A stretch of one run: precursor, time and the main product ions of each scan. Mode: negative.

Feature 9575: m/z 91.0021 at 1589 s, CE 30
mz_array <- c(56.6039, 71.4319, 78.3441, 82.4348, 83.4001)
intensity_array <- c(574, 1000, 549, 559, 533)

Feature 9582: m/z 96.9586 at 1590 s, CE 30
mz_array <- c(71.4857, 78.9574, 79.9556, 96.9584)
intensity_array <- c(17, 350, 39, 1000)

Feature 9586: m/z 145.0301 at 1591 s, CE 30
mz_array <- c(87.0244, 101.0036, 101.1231, 108.0195, 145.0304)
intensity_array <- c(243, 197, 68, 75, 1000)

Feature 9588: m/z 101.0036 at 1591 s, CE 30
mz_array <- c(51.1796, 66.8107, 71.1333, 81.2793, 101.0037)
intensity_array <- c(93, 99, 224, 94, 1000)

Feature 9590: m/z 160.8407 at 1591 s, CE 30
mz_array <- c(72.9916, 87.9237, 99.0434, 100.0069, 101.0036, 103.9180, 116.9981, 125.8718, 141.8672, 155.8645, 157.8621, 158.8430, 160.8403)
intensity_array <- c(40, 54, 28, 141, 606, 30, 80, 48, 50, 57, 55, 157, 1000)

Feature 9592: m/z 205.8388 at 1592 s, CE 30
mz_array <- c(72.9916, 74.0711, 75.0074, 85.9283, 87.9237, 90.9320, 101.0036, 101.9235, 103.9190, 104.9271, 115.9430, 117.0341, 118.8983, 125.8719, 129.0017, 130.0180, 130.9425, 146.9372, 157.8621, 159.0083, 160.8402, 160.9525, 161.8494, 162.9819, 176.0361, 176.9703, 202.9272, 205.8398)
intensity_array <- c(30, 35, 38, 29, 52, 33, 44, 84, 71, 32, 57, 30, 42, 805, 30, 37, 213, 74, 1000, 126, 403, 52, 476, 61, 45, 56, 182, 41)

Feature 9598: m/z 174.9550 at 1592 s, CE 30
mz_array <- c(72.9917, 75.0074, 100.0069, 101.0037, 103.9190, 104.9260, 117.0353, 118.9647, 130.9426, 131.9431, 145.0285, 146.0259, 146.9593)
intensity_array <- c(66, 47, 121, 298, 116, 33, 30, 50, 1000, 26, 107, 147, 458)

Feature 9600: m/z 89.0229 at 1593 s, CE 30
mz_array <- c(54.0330, 59.0124, 72.9916, 89.0232)
intensity_array <- c(70, 119, 78, 1000)

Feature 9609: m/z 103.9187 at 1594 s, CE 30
mz_array <- c(53.8939, 59.0124, 68.0660, 72.9915, 75.0074, 77.9542, 84.0761, 87.9238, 103.9190)
intensity_array <- c(69, 192, 64, 725, 248, 66, 71, 118, 1000)

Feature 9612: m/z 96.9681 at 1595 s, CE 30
mz_array <- c(66.2333, 71.3529, 78.9574, 79.9556)
intensity_array <- c(33, 75, 1000, 116)

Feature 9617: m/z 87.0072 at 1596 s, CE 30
mz_array <- c(54.9390, 70.6042, 71.6776, 87.0074)
intensity_array <- c(374, 440, 680, 1000)

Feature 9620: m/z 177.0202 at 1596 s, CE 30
mz_array <- c(90.9320, 92.9947, 100.0077, 101.0036, 102.0075, 103.9190, 105.9188, 113.0008, 115.9193, 116.9273, 118.8979, 119.0140, 131.0137, 133.0293, 134.8926, 141.8672, 146.0259, 147.0285, 175.0039, 177.0187)
intensity_array <- c(88, 27, 106, 1000, 21, 38, 21, 39, 66, 34, 95, 20, 63, 98, 58, 77, 325, 20, 174, 87)

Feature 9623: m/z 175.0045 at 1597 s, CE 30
mz_array <- c(72.9917, 75.0074, 87.9237, 100.0077, 101.0037, 103.9192, 104.9260, 118.9647, 130.9426, 145.0286, 146.0259, 146.9593)
intensity_array <- c(75, 55, 29, 116, 257, 135, 33, 51, 1000, 98, 232, 576)

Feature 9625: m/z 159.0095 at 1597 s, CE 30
mz_array <- c(87.9237, 97.0644, 100.0077, 101.0035, 115.0202, 130.9824, 140.0765, 141.8672, 155.8645, 159.0102)
intensity_array <- c(14, 14, 62, 154, 12, 40, 9, 16, 20, 1000)

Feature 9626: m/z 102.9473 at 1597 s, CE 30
mz_array <- c(54.1299, 59.0124, 71.2587, 87.9238, 96.8760)
intensity_array <- c(279, 308, 536, 1000, 284)

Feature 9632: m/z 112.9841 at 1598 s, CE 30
mz_array <- c(68.9942, 71.4038, 112.9848)
intensity_array <- c(1000, 22, 45)

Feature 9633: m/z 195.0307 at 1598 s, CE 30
mz_array <- c(61.0087, 72.9685, 75.0068, 78.9574, 88.0067, 89.0033, 90.9320, 92.9275, 107.9142, 116.9981, 118.8980, 121.9962, 130.9909, 131.9690, 146.0258, 147.0082, 148.9185, 160.8403, 165.8918, 177.0686, 190.9990, 193.0153, 195.0301)
intensity_array <- c(63, 23, 27, 26, 29, 149, 34, 437, 40, 85, 230, 24, 142, 23, 29, 30, 51, 1000, 60, 22, 49, 56, 50)

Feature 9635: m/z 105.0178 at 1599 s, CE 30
mz_array <- c(59.0125, 72.9916, 75.0074, 87.9238, 105.0178)
intensity_array <- c(172, 534, 137, 70, 1000)

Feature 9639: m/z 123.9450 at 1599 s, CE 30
mz_array <- c(55.4590, 56.0633, 59.5131, 63.8723, 71.4153, 120.0066)
intensity_array <- c(398, 483, 420, 362, 1000, 435)

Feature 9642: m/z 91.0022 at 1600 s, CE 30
mz_array <- c(69.1134, 71.4301, 75.6131, 83.1083, 86.1062)
intensity_array <- c(357, 1000, 344, 355, 375)

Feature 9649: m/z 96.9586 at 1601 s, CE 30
mz_array <- c(66.1383, 78.9574, 79.9555, 96.9584)
intensity_array <- c(11, 398, 48, 1000)

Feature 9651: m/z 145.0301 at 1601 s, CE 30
mz_array <- c(84.9486, 87.0244, 101.0036, 103.9190, 145.0298)
intensity_array <- c(65, 205, 213, 67, 1000)

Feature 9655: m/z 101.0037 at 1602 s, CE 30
mz_array <- c(62.0172, 62.5285, 64.5576, 68.7892, 71.2667, 76.7125, 101.0038)
intensity_array <- c(87, 93, 102, 117, 217, 92, 1000)

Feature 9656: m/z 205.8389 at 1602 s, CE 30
mz_array <- c(72.9916, 75.0074, 85.9283, 87.9237, 90.9320, 101.0036, 101.9235, 103.9190, 115.9430, 117.0365, 118.8983, 125.8717, 130.9422, 157.8618, 159.0083, 160.8401, 160.9525, 161.8490, 162.9819, 176.9703, 202.9269, 205.8398)
intensity_array <- c(68, 52, 48, 51, 51, 106, 52, 96, 39, 52, 71, 831, 260, 1000, 96, 410, 86, 591, 47, 91, 214, 43)

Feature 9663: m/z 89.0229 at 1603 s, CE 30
mz_array <- c(59.0124, 71.3306, 71.6954, 80.7536, 89.0233)
intensity_array <- c(93, 89, 195, 89, 1000)

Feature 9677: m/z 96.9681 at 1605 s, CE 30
mz_array <- c(58.9428, 72.9638, 78.9574, 79.9563)
intensity_array <- c(22, 24, 1000, 93)

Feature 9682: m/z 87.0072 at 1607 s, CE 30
mz_array <- c(71.3398, 87.0074)
intensity_array <- c(495, 1000)

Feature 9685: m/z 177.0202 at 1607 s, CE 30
mz_array <- c(78.9574, 90.9320, 92.9947, 100.0077, 101.0035, 113.0008, 115.9193, 116.9273, 118.8986, 131.0151, 132.0338, 133.0306, 134.8941, 141.8671, 146.0259, 174.0090, 175.0036, 177.0199)
intensity_array <- c(38, 74, 31, 119, 1000, 27, 50, 29, 92, 47, 21, 135, 43, 82, 304, 23, 174, 67)

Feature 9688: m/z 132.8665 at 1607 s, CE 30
mz_array <- c(57.0030, 107.0349, 109.0642, 132.8664)
intensity_array <- c(51, 55, 52, 1000)

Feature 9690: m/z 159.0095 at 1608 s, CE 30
mz_array <- c(87.9237, 97.0644, 100.0077, 101.0036, 114.9862, 115.9880, 130.9824, 155.8645, 159.0102)
intensity_array <- c(11, 13, 67, 175, 13, 9, 45, 26, 1000)

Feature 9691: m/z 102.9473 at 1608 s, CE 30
mz_array <- c(56.3126, 60.5145, 66.9856, 72.9680, 80.7509, 87.9238)
intensity_array <- c(208, 240, 226, 264, 226, 1000)

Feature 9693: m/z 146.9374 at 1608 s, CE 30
mz_array <- c(52.8765, 62.0260, 65.8525, 70.3371, 71.2552, 86.2898, 87.9239, 89.7213, 102.9471)
intensity_array <- c(73, 86, 73, 84, 137, 75, 591, 80, 1000)

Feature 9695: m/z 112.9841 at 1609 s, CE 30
mz_array <- c(68.9943, 71.4015, 112.9837)
intensity_array <- c(1000, 37, 51)

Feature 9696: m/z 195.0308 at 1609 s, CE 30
mz_array <- c(61.0087, 72.9668, 75.0074, 77.9229, 89.0035, 92.9277, 107.9142, 116.9981, 118.8986, 130.9908, 147.0099, 148.9185, 158.8449, 160.8404, 165.8918, 190.9990, 193.0153, 195.0327)
intensity_array <- c(61, 28, 41, 21, 165, 338, 31, 72, 169, 116, 29, 37, 26, 1000, 58, 46, 61, 42)

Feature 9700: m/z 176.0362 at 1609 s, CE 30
mz_array <- c(72.9916, 75.0074, 78.9574, 90.9320, 92.9947, 100.0076, 101.0035, 103.9190, 113.0008, 117.0353, 131.0151, 132.0338, 133.0305, 145.0284, 146.0257, 146.9608, 174.0090, 176.0361)
intensity_array <- c(30, 44, 22, 53, 25, 292, 1000, 24, 24, 22, 72, 46, 117, 37, 638, 107, 41, 69)

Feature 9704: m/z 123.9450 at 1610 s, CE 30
mz_array <- c(67.7947, 105.9354)
intensity_array <- c(1000, 898)

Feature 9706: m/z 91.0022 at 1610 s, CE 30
mz_array <- c(53.1790, 56.7488, 64.3960, 70.9210, 71.2427, 75.6642)
intensity_array <- c(492, 430, 387, 363, 1000, 457)

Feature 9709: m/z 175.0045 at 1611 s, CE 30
mz_array <- c(72.9917, 75.0075, 87.0244, 87.9237, 100.0078, 101.0037, 103.9189, 104.9260, 117.0353, 118.9647, 130.9427, 131.9431, 145.0287, 146.0258, 146.9594)
intensity_array <- c(100, 79, 21, 25, 177, 314, 121, 21, 21, 50, 1000, 21, 135, 296, 747)

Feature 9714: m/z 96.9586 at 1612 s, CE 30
mz_array <- c(71.2843, 78.9574, 79.9556, 80.7130, 96.9584)
intensity_array <- c(20, 421, 31, 10, 1000)

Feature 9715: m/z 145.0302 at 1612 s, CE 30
mz_array <- c(72.9674, 87.0244, 93.9020, 101.0036, 145.0302)
intensity_array <- c(132, 188, 80, 264, 1000)

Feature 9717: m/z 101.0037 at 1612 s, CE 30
mz_array <- c(58.9386, 71.4834, 101.0034)
intensity_array <- c(93, 193, 1000)

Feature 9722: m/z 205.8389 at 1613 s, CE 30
mz_array <- c(57.9859, 72.9916, 75.0074, 76.9533, 85.9283, 87.9237, 90.9320, 101.0036, 101.9235, 103.9190, 115.9430, 118.8983, 122.8932, 125.8717, 130.9426, 146.9372, 157.8619, 159.0083, 160.8405, 160.9545, 161.8493, 162.9819, 176.0361, 176.9703, 202.9270, 205.8398)
intensity_array <- c(25, 46, 53, 23, 36, 47, 30, 75, 32, 47, 37, 71, 53, 715, 146, 57, 1000, 80, 315, 47, 476, 40, 51, 63, 118, 54)

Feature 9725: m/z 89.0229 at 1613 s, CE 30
mz_array <- c(51.5522, 51.8073, 60.9915, 69.4872, 71.2912, 89.0231)
intensity_array <- c(70, 72, 178, 83, 189, 1000)

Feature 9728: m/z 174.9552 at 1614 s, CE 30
mz_array <- c(72.9917, 75.0073, 87.9237, 100.0076, 101.0036, 103.9190, 104.9271, 117.0353, 118.9647, 130.0180, 130.9427, 131.9446, 145.0284, 146.0257, 146.9593, 165.8250)
intensity_array <- c(105, 108, 22, 171, 445, 122, 47, 50, 86, 20, 1000, 29, 163, 225, 899, 24)

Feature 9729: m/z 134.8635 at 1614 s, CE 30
mz_array <- c(75.0074, 107.0349, 134.8645)
intensity_array <- c(43, 37, 1000)

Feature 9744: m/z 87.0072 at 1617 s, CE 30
mz_array <- c(81.6559, 87.0074)
intensity_array <- c(235, 1000)

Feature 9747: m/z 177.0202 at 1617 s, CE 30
mz_array <- c(78.9574, 90.9320, 100.0077, 101.0035, 103.9190, 113.0008, 115.9193, 116.9273, 118.8982, 130.0180, 131.0151, 133.0294, 134.8941, 141.8668, 146.0257, 175.0037, 177.0193)
intensity_array <- c(24, 59, 155, 1000, 26, 25, 37, 43, 91, 26, 58, 142, 55, 85, 370, 222, 113)

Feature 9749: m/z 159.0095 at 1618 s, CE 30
mz_array <- c(61.9510, 94.1329, 97.0644, 100.0077, 101.0036, 102.9868, 114.9874, 130.9825, 141.8672, 155.8645, 159.0102)
intensity_array <- c(10, 9, 9, 48, 170, 17, 11, 53, 14, 25, 1000)

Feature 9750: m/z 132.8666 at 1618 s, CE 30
mz_array <- c(65.2809, 83.0595, 118.6993, 132.8665)
intensity_array <- c(30, 33, 33, 1000)

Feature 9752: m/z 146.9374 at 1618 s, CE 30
mz_array <- c(71.3929, 87.9237, 97.7217, 102.9473, 103.9190, 115.5214, 122.3625, 131.3400, 144.6993)
intensity_array <- c(219, 627, 104, 1000, 107, 110, 102, 98, 110)

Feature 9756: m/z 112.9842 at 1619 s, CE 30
mz_array <- c(68.9943, 112.9837)
intensity_array <- c(1000, 56)

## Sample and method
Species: Homo sapiens
Acquired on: Agilent 6545 QTOF
Preparation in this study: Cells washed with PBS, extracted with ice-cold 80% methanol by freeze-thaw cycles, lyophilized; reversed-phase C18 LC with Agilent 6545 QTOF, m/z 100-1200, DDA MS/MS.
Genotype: KDM2B knockdown (shKDM2B)
Strain: MDA-MB-231
Extract: 80% methanol
Material: breast cancer cells
This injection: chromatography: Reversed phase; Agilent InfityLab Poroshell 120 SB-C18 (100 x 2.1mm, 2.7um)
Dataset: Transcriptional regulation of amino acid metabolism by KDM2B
